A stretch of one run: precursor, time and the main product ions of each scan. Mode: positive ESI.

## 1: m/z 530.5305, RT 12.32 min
-----
135.0057 <80>
135.1305 <115>
142.9355 <84>
158.9670 <98>
198.0068 <84>
217.0990 <78>
226.9462 <277>
255.1530 <113>
255.9832 <101>
304.9268 <82>
305.1770 <84>
363.1689 <166>
399.1926 <92>
412.3509 <80>
464.3223 <98>
527.2867 <86>
527.4896 <82>
530.5264 <1000>
-----

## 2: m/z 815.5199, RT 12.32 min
-----
134.0963 <119>
135.0052 <115>
150.1284 <509>
174.0527 <108>
226.9495 <140>
235.1620 <128>
445.3378 <113>
475.2202 <117>
485.2981 <119>
486.2928 <128>
667.7862 <135>
685.4371 <124>
763.5084 <144>
811.7902 <115>
812.4459 <115>
812.5067 <110>
813.4496 <113>
815.5141 <1000>
-----

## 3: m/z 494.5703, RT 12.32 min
-----
209.1086 <90>
221.1756 <84>
261.1311 <101>
270.3197 <104>
295.2859 <84>
395.1637 <97>
420.9490 <95>
434.4831 <79>
437.2415 <84>
438.2406 <82>
441.2741 <77>
454.4411 <77>
455.3085 <157>
456.3111 <128>
479.2758 <79>
491.3999 <80>
492.3056 <128>
494.5661 <1000>
-----

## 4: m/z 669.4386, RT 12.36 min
-----
241.1181 <92>
283.2683 <119>
322.1293 <97>
350.6989 <111>
408.2031 <124>
509.3013 <97>
510.9552 <109>
621.4090 <123>
622.4258 <130>
629.3718 <1000>
630.3735 <637>
631.3722 <117>
658.3337 <92>
666.4109 <389>
666.4651 <136>
667.4128 <320>
667.6389 <136>
667.7992 <107>
-----

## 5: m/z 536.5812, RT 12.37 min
-----
68.9584 <18>
149.0418 <23>
179.0230 <18>
226.9551 <21>
281.0542 <25>
281.1266 <17>
284.0434 <17>
284.2943 <114>
285.3019 <28>
294.9373 <19>
300.0697 <22>
322.3364 <18>
400.2509 <17>
503.1084 <19>
509.5346 <19>
534.5234 <24>
534.5533 <24>
536.5760 <1000>
-----

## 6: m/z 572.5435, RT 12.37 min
-----
104.0691 <89>
153.1655 <86>
216.9232 <82>
240.2761 <86>
283.2593 <325>
311.2943 <577>
312.2954 <143>
313.2926 <84>
353.0464 <84>
454.9632 <105>
490.7437 <84>
530.5274 <246>
531.5251 <145>
569.3188 <436>
570.3161 <377>
570.5420 <791>
570.6086 <98>
572.5355 <1000>
-----

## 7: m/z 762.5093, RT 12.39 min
-----
167.9807 <107>
184.0745 <66>
185.9890 <71>
301.2113 <69>
302.2190 <46>
327.2253 <79>
371.0963 <44>
415.2237 <114>
416.2205 <52>
441.2346 <102>
442.2418 <45>
480.2460 <64>
506.2586 <63>
719.4660 <49>
758.5850 <84>
759.4518 <103>
760.4654 <60>
762.5041 <1000>
-----

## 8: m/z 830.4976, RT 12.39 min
-----
115.0723 <96>
122.0962 <100>
158.9669 <108>
193.1261 <93>
197.0782 <147>
301.2105 <116>
362.9329 <110>
364.2259 <151>
415.2107 <122>
480.2458 <214>
484.2850 <98>
761.7496 <106>
762.4999 <1000>
763.5069 <502>
764.5105 <270>
771.7828 <108>
827.7005 <104>
830.4855 <567>
-----

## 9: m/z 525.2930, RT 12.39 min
-----
108.0816 <68>
254.1367 <74>
270.1887 <86>
270.2791 <65>
276.2667 <80>
320.8588 <64>
333.7236 <87>
375.0210 <68>
417.7420 <70>
455.7015 <84>
506.5248 <107>
509.5566 <68>
522.5598 <542>
523.0112 <80>
523.1750 <78>
523.2823 <119>
523.5610 <331>
525.2878 <1000>
-----

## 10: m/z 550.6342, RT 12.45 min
-----
171.0607 <110>
189.1450 <108>
216.9868 <97>
271.1470 <112>
284.2912 <97>
286.3001 <97>
287.1510 <131>
298.3416 <97>
311.2084 <100>
311.2913 <131>
378.4028 <106>
481.2618 <178>
508.5453 <1000>
508.6078 <106>
509.5465 <682>
530.4805 <102>
534.5629 <248>
535.5657 <229>
-----

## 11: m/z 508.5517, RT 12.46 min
-----
186.0463 <12>
201.1091 <14>
221.1391 <12>
232.1317 <12>
243.1240 <15>
256.2647 <43>
257.2707 <21>
270.3228 <15>
272.2817 <12>
284.2953 <26>
304.9741 <16>
337.1333 <19>
411.1500 <13>
439.2390 <12>
466.1787 <12>
499.0053 <13>
505.2773 <16>
508.5447 <1000>
-----

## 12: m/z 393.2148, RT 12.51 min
-----
123.0625 <59>
149.0239 <67>
226.9530 <50>
253.9715 <54>
261.1499 <56>
323.9993 <83>
331.3144 <56>
335.1355 <52>
391.1200 <60>
391.2021 <173>
393.2160 <1000>
-----

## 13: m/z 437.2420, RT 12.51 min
-----
85.9903 <57>
148.8952 <65>
155.0691 <65>
158.9611 <76>
184.8865 <63>
265.1426 <79>
300.9645 <60>
312.0558 <68>
321.2509 <68>
334.0981 <58>
391.2301 <58>
392.7311 <99>
418.7762 <89>
427.7082 <68>
435.1319 <49>
435.2181 <118>
437.2413 <1000>
-----

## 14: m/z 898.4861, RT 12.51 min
-----
167.9815 <115>
185.9963 <92>
226.9494 <99>
294.9471 <90>
415.2234 <119>
417.9337 <92>
633.7015 <122>
720.7363 <99>
762.5120 <1000>
763.5161 <801>
764.5201 <261>
830.5073 <125>
831.5048 <92>
861.4035 <95>
894.7203 <124>
895.7012 <115>
895.7551 <162>
898.4886 <552>
-----

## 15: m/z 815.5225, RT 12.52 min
-----
122.0998 <99>
177.1130 <90>
186.0029 <84>
226.9500 <150>
258.1617 <117>
270.9772 <84>
308.1719 <90>
350.7321 <90>
474.9953 <115>
521.8845 <93>
736.4748 <112>
738.4831 <86>
749.4897 <97>
762.5087 <174>
796.9794 <95>
811.6569 <104>
813.4680 <92>
815.5192 <1000>
-----

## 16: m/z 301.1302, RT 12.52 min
-----
105.0744 <112>
133.0904 <96>
134.0931 <118>
140.0660 <91>
178.1204 <109>
184.1135 <112>
195.1215 <102>
200.0778 <109>
209.0878 <91>
276.8256 <96>
283.1748 <89>
291.0541 <102>
298.2471 <89>
299.1117 <200>
299.1550 <159>
299.2135 <98>
299.2509 <100>
301.1298 <1000>
-----

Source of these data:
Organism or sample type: Pseudomonas
MS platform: maXis
Preparation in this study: Bacterial cultures extracted with ethyl acetate or methanol; LC-MS on a maXis qTOF.
Study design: Pseudomonas isolates from human cystic fibrosis lungs were cultured and extracted with ethyl acetate or methanol for metabolomics. Controls are solvent or medium blanks. The design compares extraction solvents across isolates.
Sample: extract: ethyl acetate
Title: Pseudomonas Isolates HumanLung CF
